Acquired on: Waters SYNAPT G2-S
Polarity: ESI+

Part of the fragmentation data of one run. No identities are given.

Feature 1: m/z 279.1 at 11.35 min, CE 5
# mz;I
77.0;3
89.7;5
173.1;7
201.0;35
201.5;3
202.0;3
202.1;3
210.8;2
220.1;5
227.0;3
241.1;4
241.1;2
268.6;3
279.1;100
279.2;10
279.2;4

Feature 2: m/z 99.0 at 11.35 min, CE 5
# mz;I
79.9;100

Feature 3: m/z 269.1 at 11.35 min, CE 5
# mz;I
126.2;44
171.0;32
227.2;32
245.8;35
253.2;60
263.1;28
269.1;26
269.1;100
269.1;39

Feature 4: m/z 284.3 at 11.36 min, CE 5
# mz;I
76.9;18
91.9;14
102.7;24
109.3;12
110.5;12
115.1;22
117.1;14
126.2;11
130.3;13
170.0;13
172.4;12
178.4;11
178.9;16
179.0;12
185.1;12
195.1;15
196.2;12
197.4;12
197.5;44
204.9;22
215.4;12
215.9;20
215.9;9
224.3;13
224.6;17
231.6;16
232.3;42
246.4;25
258.3;11
259.1;12
261.4;21
284.1;9
284.3;20
284.3;100

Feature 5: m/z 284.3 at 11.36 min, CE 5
# mz;I
112.1;10
122.7;9
168.2;7
184.1;10
184.1;17
207.1;16
212.8;10
238.1;23
241.1;28
243.1;10
243.9;6
244.9;12
270.3;6
284.2;6
284.2;8
284.3;7
284.3;23
284.3;100

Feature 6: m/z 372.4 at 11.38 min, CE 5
# mz;I
55.4;13
59.8;19
60.1;11
64.8;26
78.9;14
95.6;16
161.6;11
178.2;13
187.1;20
188.1;13
191.5;29
197.0;28
213.0;22
221.9;12
234.9;15
238.1;13
256.1;32
262.7;13
265.0;16
279.9;26
280.6;13
281.2;22
283.3;52
288.7;12
291.8;15
295.5;25
307.4;13
307.9;23
308.0;18
309.5;26
323.3;31
339.2;22
342.8;15
346.6;33
346.8;12
372.3;100

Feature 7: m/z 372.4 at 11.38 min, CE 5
# mz;I
152.1;16
195.0;14
204.1;17
215.8;25
256.8;14
263.5;23
278.0;22
282.8;16
283.3;13
297.2;14
323.8;46
372.2;17
372.4;100

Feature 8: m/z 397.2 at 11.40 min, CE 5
# mz;I
51.9;41
56.6;45
69.3;29
79.8;50
82.6;73
91.1;31
98.8;51
106.6;69
120.8;26
126.7;26
151.3;32
169.0;38
173.2;32
179.4;35
225.9;100
227.8;26
227.8;27
228.0;45
241.1;30
241.9;26
250.2;54
251.0;41
252.1;26
256.1;46
257.0;29
277.4;45
283.3;26
287.4;27
332.0;27
336.7;54
355.2;37
375.7;28
376.5;30
381.0;34
391.0;40
397.2;52

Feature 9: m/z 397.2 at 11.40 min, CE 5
# mz;I
53.2;22
59.7;59
84.5;34
94.6;24
110.7;22
154.1;41
191.2;31
271.8;24
283.3;81
317.1;32
318.4;24
322.4;57
328.0;22
330.7;28
351.5;32
354.9;51
363.8;28
383.8;28
397.2;34
397.2;100
397.2;26

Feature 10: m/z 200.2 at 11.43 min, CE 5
# mz;I
52.1;26
52.2;54
59.8;34
61.8;80
69.3;24
72.2;41
78.0;36
85.8;29
86.9;31
86.9;72
87.0;47
89.2;24
92.4;31
96.0;24
100.3;39
104.0;33
110.1;24
115.9;31
117.2;24
121.1;54
121.5;31
122.5;36
132.9;29
133.1;34
153.0;37
161.9;23
164.3;59
173.0;68
176.5;29
177.1;52
181.0;54
195.4;24
200.0;24
200.2;50
200.2;100
200.2;28

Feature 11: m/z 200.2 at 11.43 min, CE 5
# mz;I
94.8;18
115.0;37
116.1;19
117.0;30
138.0;38
142.1;67
145.1;21
160.9;18
200.1;70
200.2;100
200.5;43

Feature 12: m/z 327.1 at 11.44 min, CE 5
# mz;I
70.6;31
79.5;39
96.7;32
112.0;45
114.9;24
118.3;100
120.5;30
124.9;59
144.5;44
149.9;25
151.1;23
156.4;30
161.7;41
167.6;37
173.8;30
179.8;39
181.1;30
191.6;87
197.7;38
215.7;35
215.8;24
225.2;44
242.1;42
243.0;49
249.2;37
264.7;52
266.2;24
274.6;27
282.3;28
286.8;28
311.2;23
316.7;54
327.1;59
327.3;49
327.3;66
327.4;28

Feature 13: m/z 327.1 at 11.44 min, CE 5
# mz;I
53.1;29
73.9;19
104.8;23
184.8;19
215.0;18
216.0;20
224.3;35
224.4;35
229.1;39
234.2;33
234.6;38
253.2;19
255.8;20
267.5;19
284.1;37
299.3;30
313.5;20
327.1;100
327.1;20
327.2;18
327.2;29
327.2;28
327.3;21
327.3;26

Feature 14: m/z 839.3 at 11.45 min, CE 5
# mz;I
83.6;25
85.9;27
90.2;22
116.3;47
132.1;37
133.3;22
183.9;28
204.2;30
208.8;34
244.3;26
303.3;22
338.8;41
339.1;25
388.4;60
413.6;25
417.2;42
419.7;35
461.2;64
480.9;34
497.2;22
501.5;41
501.8;23
511.2;27
535.8;30
578.2;34
593.9;22
595.2;24
622.2;38
634.0;30
659.8;26
691.3;28
700.8;34
788.2;32
813.4;25
839.3;100
839.3;65

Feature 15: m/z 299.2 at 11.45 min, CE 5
# mz;I
181.1;72
200.1;26
297.7;29
299.2;100

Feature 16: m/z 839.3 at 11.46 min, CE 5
# mz;I
82.1;10
83.2;7
137.2;7
195.3;9
332.3;9
355.5;7
377.7;7
389.1;9
412.8;13
453.7;12
502.2;14
533.2;11
593.6;13
656.8;7
695.9;12
707.7;7
722.9;7
751.5;11
800.9;7
802.0;21
806.9;10
839.3;100
839.3;7

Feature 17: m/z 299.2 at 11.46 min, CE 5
# mz;I
53.3;55
62.9;52
159.3;100
187.1;48
199.9;77
211.0;71
215.8;61
299.2;48
299.2;65
299.2;65

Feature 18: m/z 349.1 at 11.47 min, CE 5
# mz;I
50.5;15
59.8;14
72.0;16
73.5;18
77.2;23
77.7;16
87.7;14
97.0;15
97.7;14
100.2;16
105.8;14
123.9;45
134.2;31
142.7;15
147.5;54
154.0;33
158.8;13
161.1;13
170.1;15
171.1;15
172.4;26
174.2;15
174.7;29
182.0;16
226.6;23
227.1;14
242.1;17
247.7;17
253.7;53
257.2;19
274.2;17
295.2;26
302.4;15
311.8;29
334.8;18
349.1;100

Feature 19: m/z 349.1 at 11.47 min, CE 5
# mz;I
52.3;26
116.2;32
125.4;41
137.6;51
186.2;26
226.2;40
262.0;37
301.9;29
335.1;40
349.1;82
349.1;100
349.2;21

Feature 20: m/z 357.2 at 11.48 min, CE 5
# mz;I
53.4;34
70.0;59
70.4;37
75.2;39
95.8;53
100.4;34
116.1;30
116.2;23
116.7;45
116.8;25
116.9;28
124.6;31
139.8;23
145.8;23
146.5;43
169.3;24
173.2;25
174.0;37
174.3;36
195.0;23
196.3;42
200.0;24
203.7;46
206.9;42
216.7;40
234.2;67
237.1;35
239.2;60
245.8;34
263.0;29
311.1;25
315.9;46
321.2;25
330.3;42
344.4;100
354.4;28

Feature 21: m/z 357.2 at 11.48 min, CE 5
# mz;I
53.3;23
72.4;40
93.2;25
93.3;100
127.6;63
137.9;26
142.1;22
172.4;23
179.0;25
179.9;25
191.1;34
196.3;40
227.4;31
237.5;23
239.1;68
240.1;58
269.1;35
282.1;32
292.9;32
299.3;34
305.1;35
357.2;23
357.2;28

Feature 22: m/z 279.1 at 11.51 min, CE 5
# mz;I
57.2;4
63.6;5
65.7;3
79.4;12
84.6;4
91.2;3
91.7;8
94.6;3
102.0;3
102.7;4
103.9;5
109.6;3
129.8;5
133.1;6
144.1;3
148.7;4
151.3;3
152.8;3
163.1;6
170.0;3
172.3;4
178.1;5
186.8;3
187.7;5
201.0;33
203.1;3
213.8;3
217.8;3
219.2;4
226.9;3
259.8;3
279.0;5
279.1;100
279.2;4
279.2;5
279.3;4

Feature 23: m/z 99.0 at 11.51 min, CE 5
# mz;I
50.9;45
82.3;53
83.1;100

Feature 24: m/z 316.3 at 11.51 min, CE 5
# mz;I
57.4;15
222.8;18
229.4;20
235.9;26
275.0;13
303.5;25
316.3;100

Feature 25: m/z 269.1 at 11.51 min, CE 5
# mz;I
88.2;11
123.1;27
137.0;34
145.0;17
164.3;19
173.5;16
198.2;17
209.2;14
213.0;25
226.0;17
227.0;17
229.0;17
230.1;31
235.2;14
241.1;19
243.1;12
268.8;14
269.1;100
269.1;17

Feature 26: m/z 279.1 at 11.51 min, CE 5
# mz;I
76.1;4
108.2;10
114.7;2
164.8;4
180.2;2
192.4;2
195.5;3
201.0;35
202.1;8
204.2;7
236.2;3
279.1;100
279.2;7

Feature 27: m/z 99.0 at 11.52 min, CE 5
# mz;I
78.6;78
99.2;100

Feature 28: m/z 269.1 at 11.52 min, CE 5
# mz;I
141.9;8
183.3;9
188.0;7
205.3;10
205.4;15
205.7;8
214.1;14
241.1;13
269.1;100
269.2;9

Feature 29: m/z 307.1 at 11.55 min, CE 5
# mz;I
56.7;49
57.7;89
72.2;42
77.5;42
88.5;100
99.8;42
101.8;44
104.1;40
104.3;49
112.7;41
131.2;67
134.3;51
150.7;49
157.2;40
162.7;87
179.9;71
187.8;45
193.2;31
195.2;60
200.9;42
206.9;36
224.9;51
225.1;60
225.2;51
229.6;58
229.8;36
235.2;33
251.8;33
261.9;33
268.1;40
269.9;47
277.1;33
285.0;96
296.2;45
296.6;45
307.1;60

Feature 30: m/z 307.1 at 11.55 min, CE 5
# mz;I
66.8;25
75.5;25
79.8;55
92.9;29
128.3;46
138.3;91
163.9;57
259.2;30
273.1;55
283.2;73
299.1;27
307.1;88
307.2;22
307.2;66
307.2;59
307.3;100
